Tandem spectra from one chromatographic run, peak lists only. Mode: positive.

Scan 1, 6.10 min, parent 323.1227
62.9822 100
95.0856 3
210.9978 9
264.9885 3
323.1221 40

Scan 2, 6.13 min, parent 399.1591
56.9652 33
68.0784 6
197.0121 56
203.0955 7
205.1109 34
215.0221 28
222.9910 37
223.1219 6
241.0020 61
309.1349 9
327.1494 8
335.1160 52
353.1264 100
354.1308 5
371.1363 6

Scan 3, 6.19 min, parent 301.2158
70.0653 29
71.9296 6
72.9372 6
90.9478 9
112.0995 100
123.9586 5
130.9664 7
132.9813 6
157.0055 5
187.1113 11
301.2154 52

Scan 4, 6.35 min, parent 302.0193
70.0655 31
71.9296 8
72.9375 15
84.9598 4
90.9477 15
99.0917 5
99.9475 4
101.9636 5
112.0994 100
114.9349 4
116.9507 8
130.9665 5
156.0894 4
157.0053 5
174.0088 6
212.0239 4
302.0183 8

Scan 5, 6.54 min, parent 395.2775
53.9962 4
80.9479 6
238.8717 5
308.8228 5
329.2501 6
333.3778 6
395.2766 100

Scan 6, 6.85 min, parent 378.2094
91.9126 9
98.9401 6
108.1339 6
132.0286 6
140.0373 7
335.1652 45
337.1820 100
338.1881 9
353.1762 14
355.1930 60

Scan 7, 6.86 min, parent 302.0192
70.0654 25
72.9374 6
90.9477 16
97.0762 4
99.0915 5
108.9582 4
112.0995 100
116.9506 5
130.9664 5
148.9773 5
157.0056 6
171.0213 3
176.9707 3
217.0265 4
229.9988 4
243.0058 10
245.2785 3
302.0199 3

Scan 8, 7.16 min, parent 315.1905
62.9137 4
62.9820 6
72.0491 4
80.8921 4
91.9107 4
195.1346 5
315.1914 100

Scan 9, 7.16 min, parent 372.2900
67.0573 5
81.0979 7
283.2655 10
315.1906 31
331.1341 11
372.2877 100

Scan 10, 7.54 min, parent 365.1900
72.9372 4
279.1040 20
281.1196 27
283.1356 9
297.1132 4
299.1299 24
301.1456 100
302.1482 7
319.1565 86
320.1611 8
324.1626 3
337.1676 7
342.1712 4
347.2956 5

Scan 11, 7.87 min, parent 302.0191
70.0654 24
71.9297 7
72.9374 14
90.9476 11
99.0913 5
99.9481 4
111.0915 4
112.0995 100
116.9506 9
157.0054 8
174.0086 4
229.9979 3
243.0066 4
261.0181 3
302.0190 9

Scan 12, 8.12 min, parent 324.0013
80.9482 8
107.0579 8
158.9590 9
198.9538 13
212.9691 9
238.0003 9
239.0080 14
245.7204 8
250.0137 7
264.9879 100
324.0009 14

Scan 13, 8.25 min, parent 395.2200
79.1106 5
116.9719 40
116.9845 25
130.9999 23
140.9829 5
142.9998 23
145.0153 20
157.0162 8
158.9952 27
167.0360 12
169.0515 6
170.9948 13
173.0106 68
174.9898 81
177.0053 43
181.0519 10
185.0108 10
187.0264 24
189.0054 84
191.0213 13
195.0672 8
199.0259 10
203.0207 23
209.0844 9
217.0370 6
313.1660 31
318.0793 6
330.1797 25
331.1769 100
348.1905 7
349.1895 55
367.1982 13

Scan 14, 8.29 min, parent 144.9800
62.9294 19
103.9554 10
120.9648 4
121.9661 100
144.9819 4

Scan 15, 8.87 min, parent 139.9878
57.9352 19
72.9373 8
74.0967 36
90.9476 4
98.9612 7
113.9639 4
114.0889 4
116.9718 100
139.9880 4

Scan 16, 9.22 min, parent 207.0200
115.9640 100
116.9717 6
124.0867 4
133.9745 39
165.1132 7
165.9909 5
184.0010 12

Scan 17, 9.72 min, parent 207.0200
115.9640 100
116.9723 5
133.9745 39
156.9905 5
165.9908 9
184.0015 14

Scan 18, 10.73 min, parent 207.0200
115.9641 100
116.9724 5
133.9746 40
156.9908 4
165.9909 7
184.0016 11

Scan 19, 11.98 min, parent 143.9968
56.9652 15
60.9581 7
61.9282 5
62.9294 16
70.0128 11
79.0180 82
84.9598 100
88.0232 56
97.0076 5
97.0285 3
102.9702 25
103.9554 10
116.9721 7
118.9674 3
119.9688 3
120.0234 8
120.9649 23
120.9804 12
121.9661 85
122.0192 30
134.0127 4

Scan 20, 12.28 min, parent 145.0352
62.9294 9
84.9597 25
97.0077 11
102.9703 6
103.9556 3
120.9807 3
121.9662 52
122.0192 100

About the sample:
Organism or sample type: Homo sapiens
Acquired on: Q Exactive
Clinical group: sleep deprivation
Method: C18 positive mode Q Exactive
Material: blood plasma
Sampling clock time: 5:20
Extract: methanol-water (4:1)
Time: Visit1
Data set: ONR Primary - Human-Plasma
MassIVE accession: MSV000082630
